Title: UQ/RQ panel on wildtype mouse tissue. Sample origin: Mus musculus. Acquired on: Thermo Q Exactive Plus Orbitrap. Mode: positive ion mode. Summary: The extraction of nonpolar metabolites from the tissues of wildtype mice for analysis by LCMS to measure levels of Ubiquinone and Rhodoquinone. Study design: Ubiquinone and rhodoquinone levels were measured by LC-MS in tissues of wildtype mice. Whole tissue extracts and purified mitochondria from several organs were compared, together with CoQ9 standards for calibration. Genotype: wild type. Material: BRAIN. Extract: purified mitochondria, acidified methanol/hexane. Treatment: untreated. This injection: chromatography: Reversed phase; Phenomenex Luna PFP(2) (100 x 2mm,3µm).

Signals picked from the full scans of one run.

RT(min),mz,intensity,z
11.12,874.490,9.9e4,-
11.13,793.245,1.2e5,-
11.13,866.479,5.9e4,-
11.13,793.036,5.4e4,-
11.13,771.562,3.9e4,-
11.13,813.675,1.7e5,-
11.13,798.589,9.8e4,-
11.13,915.469,3.8e4,-
11.14,862.503,7.7e4,-
11.14,899.494,4.9e4,-
11.14,844.534,4.1e4,-
11.14,883.535,8.8e4,-
11.14,805.565,8.3e4,-
11.15,793.245,1.3e5,-
11.15,734.671,1.1e5,-
11.15,718.563,6.8e4,1
11.15,841.563,6.5e4,-
11.15,856.563,6.4e4,-
11.15,888.562,8.0e4,-
11.15,890.463,6.9e4,-
11.15,796.040,6.7e4,-
11.15,886.544,6.9e4,-
11.15,821.013,4.6e4,-
11.15,745.557,4.0e4,-
11.16,884.558,1.5e5,-
11.16,792.159,9.1e4,-
11.16,856.585,8.0e4,-
11.16,812.026,1.6e5,-
11.16,798.597,8.6e4,-
11.16,890.448,8.2e4,-
11.16,875.496,5.8e4,-
11.16,773.580,5.4e4,-
11.17,741.536,6.9e4,-
11.17,844.530,5.2e4,-
11.17,852.495,7.5e4,-
11.17,772.600,1.0e5,1
11.17,906.613,6.5e4,-
11.17,802.564,5.1e4,-
11.17,866.477,5.7e4,-
11.17,744.552,7.8e4,-
